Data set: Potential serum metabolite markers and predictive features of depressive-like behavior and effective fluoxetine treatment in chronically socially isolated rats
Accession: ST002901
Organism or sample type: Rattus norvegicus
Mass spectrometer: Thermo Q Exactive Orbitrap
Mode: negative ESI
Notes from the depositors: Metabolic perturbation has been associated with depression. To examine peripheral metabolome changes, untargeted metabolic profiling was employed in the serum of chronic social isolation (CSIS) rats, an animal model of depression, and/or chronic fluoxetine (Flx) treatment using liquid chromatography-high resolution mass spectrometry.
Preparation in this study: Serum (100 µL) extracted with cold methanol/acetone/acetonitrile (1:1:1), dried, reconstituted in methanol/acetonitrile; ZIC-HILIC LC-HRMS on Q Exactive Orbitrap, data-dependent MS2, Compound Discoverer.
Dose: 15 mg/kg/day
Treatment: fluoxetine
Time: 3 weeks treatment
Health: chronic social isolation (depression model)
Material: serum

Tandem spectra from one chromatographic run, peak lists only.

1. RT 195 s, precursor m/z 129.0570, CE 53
Main peaks, 20-100%: 53.2384, 57.4259, 61.7162, 68.5754, 91.9733, 127.4380

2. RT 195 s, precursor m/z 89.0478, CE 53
Main peaks, 20-100%: 71.0139, 87.0095

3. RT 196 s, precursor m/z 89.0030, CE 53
Main peaks, 20-100%: 71.0140, 87.0094

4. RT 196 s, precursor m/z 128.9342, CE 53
Main peaks, 20-100%: 60.0563, 81.9213, 84.9435

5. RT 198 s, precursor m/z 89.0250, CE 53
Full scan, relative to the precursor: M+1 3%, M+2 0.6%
Main peaks, 20-100%: 89.0250 | Other peaks, 0-20%: 71.0139, 87.0092

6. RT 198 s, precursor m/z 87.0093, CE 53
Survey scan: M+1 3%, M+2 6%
Main peaks, 20-100%: 87.0095

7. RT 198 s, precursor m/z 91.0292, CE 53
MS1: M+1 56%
Main peaks, 20-100%: 91.0291 | Other peaks, 0-20%: 55.1438, 66.3357, 78.1218, 86.2930, 87.4614

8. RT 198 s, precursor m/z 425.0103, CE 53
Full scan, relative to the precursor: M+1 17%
Main peaks, 20-100%: 126.9064 | Other peaks, 0-20%: 63.4247, 81.6945, 106.8008, 131.5038, 149.0278, 156.6931, 174.5043, 189.8732, 204.4128

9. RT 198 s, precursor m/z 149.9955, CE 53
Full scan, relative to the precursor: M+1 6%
Main peaks, 20-100%: 70.0542, 77.7265, 84.3546, 91.6029, 100.6279, 143.1358, 149.9958

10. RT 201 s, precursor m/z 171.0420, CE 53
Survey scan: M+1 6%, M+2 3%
Main peaks, 20-100%: 100.0413 | Other peaks, 0-20%: 56.9140, 56.9952, 82.0666, 91.9753

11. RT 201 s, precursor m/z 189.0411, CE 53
Main peaks, 20-100%: 59.9207, 91.8907, 99.0098, 129.0206

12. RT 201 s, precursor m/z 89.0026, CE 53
Main peaks, 20-100%: 71.0138, 87.0094

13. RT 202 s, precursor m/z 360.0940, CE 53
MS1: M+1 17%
Main peaks, 20-100%: 61.9883, 119.1516, 232.1398, 262.9969, 283.7870

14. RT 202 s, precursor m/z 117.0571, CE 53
Main peaks, 20-100%: 73.0297 | Other peaks, 0-20%: 55.0187, 99.9270, 104.0421

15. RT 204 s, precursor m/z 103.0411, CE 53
Main peaks, 20-100%: 57.0343, 59.0137, 103.0410 | Other peaks, 0-20%: 53.0105, 73.0295

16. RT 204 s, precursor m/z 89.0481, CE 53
Main peaks, 20-100%: 71.0139, 87.0093

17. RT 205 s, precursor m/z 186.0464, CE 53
Main peaks, 20-100%: 114.0258, 186.0464 | Other peaks, 0-20%: 89.8984, 91.9715, 91.9763

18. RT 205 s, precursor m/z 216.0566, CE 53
Main peaks, 20-100%: 91.9752, 93.0355, 114.0257, 152.1037, 180.8884, 216.0571

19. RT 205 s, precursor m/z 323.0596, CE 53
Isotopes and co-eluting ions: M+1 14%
Main peaks, 20-100%: 79.9576, 96.9608, 119.0517, 121.0306, 213.0924, 323.0609 | Other peaks, 0-20%: 91.9749, 106.0435

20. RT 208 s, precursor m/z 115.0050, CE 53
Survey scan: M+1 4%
Main peaks, 20-100%: 61.2171, 64.3081, 68.4647, 69.4845, 71.0140, 78.3015, 87.4393, 92.5114

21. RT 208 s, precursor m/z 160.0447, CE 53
Main peaks, 20-100%: 58.0297 | Other peaks, 0-20%: 51.9339, 74.0248

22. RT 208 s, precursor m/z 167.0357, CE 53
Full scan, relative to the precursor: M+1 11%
Main peaks, 20-100%: 108.0230, 152.0126, 167.0359 | Other peaks, 0-20%: 52.9043, 104.9329, 121.0306

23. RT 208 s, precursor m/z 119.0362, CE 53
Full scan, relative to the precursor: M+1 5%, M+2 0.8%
Main peaks, 20-100%: 55.0112, 72.9933, 74.9975, 75.0090, 77.0133, 99.0649, 110.0476

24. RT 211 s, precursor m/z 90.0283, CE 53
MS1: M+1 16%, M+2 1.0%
Main peaks, 20-100%: 90.0284 | Other peaks, 0-20%: 60.0708, 67.0852, 70.8852, 72.0173, 88.0127

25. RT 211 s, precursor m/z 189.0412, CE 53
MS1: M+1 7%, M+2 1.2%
Main peaks, 20-100%: 99.0098, 100.0130, 129.0206, 130.0239, 175.0214 | Other peaks, 0-20%: 82.0005, 91.9737, 114.9225

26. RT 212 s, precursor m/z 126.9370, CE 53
Main peaks, 20-100%: 82.9467, 97.8951

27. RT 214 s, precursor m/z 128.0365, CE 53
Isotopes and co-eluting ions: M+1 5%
Main peaks, 20-100%: 128.0368 | Other peaks, 0-20%: 77.9210, 82.0303, 84.0460

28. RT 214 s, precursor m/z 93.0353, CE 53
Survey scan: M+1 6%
Main peaks, 20-100%: 93.0355 | Other peaks, 0-20%: 65.0396

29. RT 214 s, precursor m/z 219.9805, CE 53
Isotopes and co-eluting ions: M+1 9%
Main peaks, 20-100%: 93.0355, 94.0389, 138.0290 | Other peaks, 0-20%: 96.0433, 98.9570, 140.0334, 219.9800

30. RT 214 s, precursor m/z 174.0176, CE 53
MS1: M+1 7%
Main peaks, 20-100%: 79.9578, 94.0389 | Other peaks, 0-20%: 58.0297, 129.9338

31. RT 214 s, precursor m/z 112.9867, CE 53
Main peaks, 20-100%: 68.9958 | Other peaks, 0-20%: 51.3188, 53.2449, 55.7486, 83.0471, 83.6812, 85.0300

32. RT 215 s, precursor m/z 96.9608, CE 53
Main peaks, 20-100%: 79.9576, 96.9609

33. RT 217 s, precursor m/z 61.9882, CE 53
Main peaks, 20-100%: 61.9882

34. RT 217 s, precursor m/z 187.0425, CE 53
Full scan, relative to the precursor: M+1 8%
Main peaks, 20-100%: 115.0222, 187.0426 | Other peaks, 0-20%: 52.0331, 56.9172, 71.0138

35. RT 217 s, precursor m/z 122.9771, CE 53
Main peaks, 20-100%: 79.9577, 94.9818, 122.9771 | Other peaks, 0-20%: 98.0092

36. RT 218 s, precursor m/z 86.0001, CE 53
Main peaks, 20-100%: 86.0000 | Other peaks, 0-20%: 57.7380, 60.3652, 61.2130, 65.8997, 72.7196

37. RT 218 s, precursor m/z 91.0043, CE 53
Main peaks, 20-100%: 57.1172, 62.1866, 63.4352, 65.5082, 80.8171

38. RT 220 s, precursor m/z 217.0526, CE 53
Main peaks, 20-100%: 93.0354, 137.0256 | Other peaks, 0-20%: 65.0396, 96.9610

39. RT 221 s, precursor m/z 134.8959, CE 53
Main peaks, 20-100%: 91.9751, 99.9268, 134.8959 | Other peaks, 0-20%: 89.0250

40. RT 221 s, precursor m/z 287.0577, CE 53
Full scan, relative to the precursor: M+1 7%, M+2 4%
Main peaks, 20-100%: 115.0222, 287.0577 | Other peaks, 0-20%: 51.6007, 58.2624, 81.6069, 99.6759, 123.4728, 137.2469

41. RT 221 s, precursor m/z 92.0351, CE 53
Main peaks, 20-100%: 92.0352 | Other peaks, 0-20%: 52.8592, 58.0473, 65.9512, 67.3716, 70.1066, 79.5859

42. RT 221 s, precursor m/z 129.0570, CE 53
Main peaks, 20-100%: 68.9982, 91.9743, 99.0100, 113.9973

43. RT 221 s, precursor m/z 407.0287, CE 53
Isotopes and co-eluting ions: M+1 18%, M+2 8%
Main peaks, 20-100%: 91.9741, 93.0354, 137.0255, 216.9822 | Other peaks, 0-20%: 73.8908, 86.0327, 123.9260, 272.2626

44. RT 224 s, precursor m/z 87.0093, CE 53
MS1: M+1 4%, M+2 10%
Main peaks, 20-100%: 87.0093 | Other peaks, 0-20%: 55.6843, 60.4653, 78.4317

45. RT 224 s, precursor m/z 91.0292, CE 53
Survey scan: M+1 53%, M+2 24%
Main peaks, 20-100%: 91.0293 | Other peaks, 0-20%: 50.0550, 66.2200, 71.3398

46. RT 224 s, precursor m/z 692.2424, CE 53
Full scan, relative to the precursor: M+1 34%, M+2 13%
Main peaks, 20-100%: 93.0354, 137.0258 | Other peaks, 0-20%: 96.9610, 144.0779, 216.9822, 239.0665, 290.1959, 381.3977, 382.0209, 498.7503

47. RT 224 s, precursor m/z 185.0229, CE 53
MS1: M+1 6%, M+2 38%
Main peaks, 20-100%: 61.6761, 87.4196, 91.2531, 91.9754, 101.5433, 107.3906, 125.7859, 136.6128, 141.7030, 142.4766

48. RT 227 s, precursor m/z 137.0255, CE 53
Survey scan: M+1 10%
Main peaks, 20-100%: 93.0354 | Other peaks, 0-20%: 65.0396, 69.4976, 96.7911, 137.0257

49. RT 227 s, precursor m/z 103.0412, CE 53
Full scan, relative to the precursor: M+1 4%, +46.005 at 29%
Main peaks, 20-100%: 57.0344, 59.0137, 103.0416 | Other peaks, 0-20%: 71.9918, 73.0296

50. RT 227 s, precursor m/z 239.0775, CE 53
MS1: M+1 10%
Main peaks, 20-100%: 88.0587, 91.9746, 101.1318, 135.9243

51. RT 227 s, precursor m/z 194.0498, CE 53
Main peaks, 20-100%: 79.9576, 194.0501 | Other peaks, 0-20%: 80.9656, 91.9756, 93.0356, 100.0051, 106.9819, 118.1119, 124.0087, 190.0499

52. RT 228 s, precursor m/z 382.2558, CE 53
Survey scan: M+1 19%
Main peaks, 20-100%: 61.9883 | Other peaks, 0-20%: 50.8358, 50.9388, 57.8172, 72.6181, 73.1604, 79.1260, 136.7941, 159.7103, 218.5134

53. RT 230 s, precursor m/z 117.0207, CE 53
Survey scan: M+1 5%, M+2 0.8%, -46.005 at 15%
Main peaks, 20-100%: 73.0296, 99.9270 | Other peaks, 0-20%: 61.0285, 83.0536, 91.9744

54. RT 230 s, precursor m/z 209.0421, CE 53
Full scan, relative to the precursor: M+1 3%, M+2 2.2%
Main peaks, 20-100%: 53.9288, 61.9111, 91.9734, 130.0839, 182.1259

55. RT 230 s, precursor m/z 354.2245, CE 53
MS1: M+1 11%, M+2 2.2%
Main peaks, 20-100%: 61.9882 | Other peaks, 0-20%: 61.0734, 79.9463, 91.9763, 160.2082

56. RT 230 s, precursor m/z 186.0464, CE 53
Main peaks, 20-100%: 114.0258, 186.0461 | Other peaks, 0-20%: 76.9121, 91.9608, 107.0615

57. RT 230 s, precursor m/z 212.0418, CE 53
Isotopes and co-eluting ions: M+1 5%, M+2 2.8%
Main peaks, 20-100%: 69.4707, 107.7654

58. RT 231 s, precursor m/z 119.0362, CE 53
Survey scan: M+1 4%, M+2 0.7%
Main peaks, 20-100%: 53.0133, 58.4581, 61.9885, 65.2111, 82.7271, 87.5882, 89.3760

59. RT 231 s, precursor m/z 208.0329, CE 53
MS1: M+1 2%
Main peaks, 20-100%: 61.9882, 64.8497, 69.7336, 81.6865, 88.5819, 91.9762, 126.6905, 146.2872 | Other peaks, 0-20%: 56.8565, 71.1025

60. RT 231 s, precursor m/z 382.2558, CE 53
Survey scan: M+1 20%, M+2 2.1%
Main peaks, 20-100%: 61.9882 | Other peaks, 0-20%: 69.9034, 80.0856, 91.9746, 137.8432, 180.2017, 365.2832, 378.7263

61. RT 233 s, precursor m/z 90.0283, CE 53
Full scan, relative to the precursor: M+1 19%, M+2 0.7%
Main peaks, 20-100%: 90.0286 | Other peaks, 0-20%: 67.2100, 72.0177, 73.8933, 84.1549

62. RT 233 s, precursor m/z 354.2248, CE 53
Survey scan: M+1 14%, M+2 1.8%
Main peaks, 20-100%: 61.9883 | Other peaks, 0-20%: 53.3475, 64.6257, 100.3062, 129.8837, 141.3692, 146.9277, 225.4079, 232.4209

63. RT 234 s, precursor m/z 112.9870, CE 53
Main peaks, 20-100%: 68.9957 | Other peaks, 0-20%: 54.6051, 57.3224, 60.7693, 71.1720, 72.9297, 81.6403

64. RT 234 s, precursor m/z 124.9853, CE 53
Main peaks, 20-100%: 61.9883 | Other peaks, 0-20%: 51.0126, 53.9841, 91.9733

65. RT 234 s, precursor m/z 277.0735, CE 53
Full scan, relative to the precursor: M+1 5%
Main peaks, 20-100%: 85.0108, 115.0222, 145.0325, 199.1110, 277.0742

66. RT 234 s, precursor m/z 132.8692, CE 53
Main peaks, 20-100%: 91.9749, 132.8691 | Other peaks, 0-20%: 114.0968

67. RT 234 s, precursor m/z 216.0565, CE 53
Main peaks, 20-100%: 114.0259, 216.0564 | Other peaks, 0-20%: 61.7796, 65.1207, 68.6735, 85.4596, 91.9730, 99.4522, 121.8208, 174.4952

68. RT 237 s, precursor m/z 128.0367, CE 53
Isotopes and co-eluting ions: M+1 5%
Main peaks, 20-100%: 69.0262, 92.1332, 103.9573, 121.4478, 128.0366

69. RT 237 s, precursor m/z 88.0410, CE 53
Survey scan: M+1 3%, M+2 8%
Main peaks, 20-100%: 59.0137, 88.0412 | Other peaks, 0-20%: 50.1587, 53.8356

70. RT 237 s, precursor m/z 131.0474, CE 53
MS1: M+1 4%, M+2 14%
Main peaks, 20-100%: 88.0411 | Other peaks, 0-20%: 55.8972, 59.2444, 84.8007, 85.3288, 91.9739

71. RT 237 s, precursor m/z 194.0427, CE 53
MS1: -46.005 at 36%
Main peaks, 20-100%: 79.9577 | Other peaks, 0-20%: 61.9883, 80.9656, 85.9407, 106.9821, 115.0392, 175.8679

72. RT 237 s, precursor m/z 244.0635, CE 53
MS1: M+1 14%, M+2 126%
Main peaks, 20-100%: 61.9883, 115.0221, 244.0629 | Other peaks, 0-20%: 51.9895, 99.9270, 156.0580, 159.8666

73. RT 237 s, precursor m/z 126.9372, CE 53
Main peaks, 20-100%: 50.8750, 57.6812, 58.4367, 64.7921, 65.3866, 73.9517, 75.6945, 90.6038, 92.8689, 102.5273

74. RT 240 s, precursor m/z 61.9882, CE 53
Main peaks, 20-100%: 61.9883

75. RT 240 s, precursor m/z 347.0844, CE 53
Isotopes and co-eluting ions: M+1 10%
Main peaks, 20-100%: 61.9883 | Other peaks, 0-20%: 59.9293, 109.8457, 229.2444

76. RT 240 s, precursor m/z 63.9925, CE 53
Main peaks, 20-100%: 63.9926 | Other peaks, 0-20%: 59.0388, 61.8798

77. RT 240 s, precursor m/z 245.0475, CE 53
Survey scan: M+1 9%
Main peaks, 20-100%: 85.0299, 91.9733, 110.9279, 115.0221, 119.0161, 148.9488, 150.0331, 245.0485

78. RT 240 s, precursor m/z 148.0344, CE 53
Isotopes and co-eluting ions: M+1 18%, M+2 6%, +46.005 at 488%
Main peaks, 20-100%: 70.9858, 79.8979, 86.0337, 106.9874, 128.0565, 130.0232

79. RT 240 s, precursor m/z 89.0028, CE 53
Main peaks, 20-100%: 71.0139, 87.0092

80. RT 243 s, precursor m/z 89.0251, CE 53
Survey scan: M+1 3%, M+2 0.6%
Main peaks, 20-100%: 89.0251 | Other peaks, 0-20%: 71.0139, 87.0093

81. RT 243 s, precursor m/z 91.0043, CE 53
Main peaks, 20-100%: 51.3450, 51.3537, 53.7642, 83.5288, 87.8749

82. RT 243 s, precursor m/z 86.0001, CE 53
Main peaks, 20-100%: 83.4491, 86.0003 | Other peaks, 0-20%: 53.5822, 54.6876, 62.1074

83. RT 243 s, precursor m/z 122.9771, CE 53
Main peaks, 20-100%: 79.9577, 94.9818, 122.9773 | Other peaks, 0-20%: 82.0810, 83.9118, 91.9766, 94.9674

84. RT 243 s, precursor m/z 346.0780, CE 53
Main peaks, 20-100%: 61.9883, 64.9019, 91.9765, 256.9637

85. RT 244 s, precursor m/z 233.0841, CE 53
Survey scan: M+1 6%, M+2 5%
Main peaks, 20-100%: 89.0250, 115.0223, 233.0843 | Other peaks, 0-20%: 79.8941, 88.1202, 93.9879, 111.0356, 113.1073, 153.0576

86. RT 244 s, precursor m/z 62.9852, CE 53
Main peaks, 20-100%: 62.9853 | Other peaks, 0-20%: 51.8483, 56.9787

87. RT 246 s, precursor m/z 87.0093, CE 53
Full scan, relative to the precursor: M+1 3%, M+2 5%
Main peaks, 20-100%: 87.0092 | Other peaks, 0-20%: 51.9036, 61.9963, 76.5119

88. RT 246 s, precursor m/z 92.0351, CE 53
Main peaks, 20-100%: 63.0755, 92.0355 | Other peaks, 0-20%: 62.2819

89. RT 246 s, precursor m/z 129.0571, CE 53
Main peaks, 20-100%: 53.6379, 57.7506, 85.0300, 101.0253

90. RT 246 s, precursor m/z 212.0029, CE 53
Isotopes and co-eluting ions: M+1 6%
Main peaks, 20-100%: 79.9576, 131.0388, 132.0470, 212.0025 | Other peaks, 0-20%: 82.9162, 104.0517, 123.0469

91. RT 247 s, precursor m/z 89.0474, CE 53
Main peaks, 20-100%: 71.0140, 87.0094

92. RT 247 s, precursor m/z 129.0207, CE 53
Main peaks, 20-100%: 53.7598, 58.0994, 59.3069, 85.0299, 90.8484, 96.7045, 97.9982

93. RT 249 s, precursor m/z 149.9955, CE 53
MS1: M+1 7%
Main peaks, 20-100%: 51.9245, 56.0652, 58.9888, 132.9757, 149.9951

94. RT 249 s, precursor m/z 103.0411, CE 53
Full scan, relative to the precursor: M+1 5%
Main peaks, 20-100%: 57.0344, 59.0137, 61.9882, 103.0413

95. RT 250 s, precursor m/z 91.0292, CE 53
Main peaks, 20-100%: 91.0293 | Other peaks, 0-20%: 54.7197, 69.0942

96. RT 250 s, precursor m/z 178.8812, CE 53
Main peaks, 20-100%: 57.9755, 135.0466 | Other peaks, 0-20%: 134.0392

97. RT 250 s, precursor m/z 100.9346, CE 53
Main peaks, 20-100%: 51.2465, 60.8710, 63.0968, 64.4511, 75.4321, 85.0196

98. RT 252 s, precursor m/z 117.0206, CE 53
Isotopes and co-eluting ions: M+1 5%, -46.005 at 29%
Main peaks, 20-100%: 71.0501, 73.0297, 91.9741, 99.9268

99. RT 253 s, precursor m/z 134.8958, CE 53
Main peaks, 20-100%: 91.9750, 99.9268, 134.8962 | Other peaks, 0-20%: 64.9735

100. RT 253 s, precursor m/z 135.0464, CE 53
Main peaks, 20-100%: 89.0248, 99.9268, 135.0462
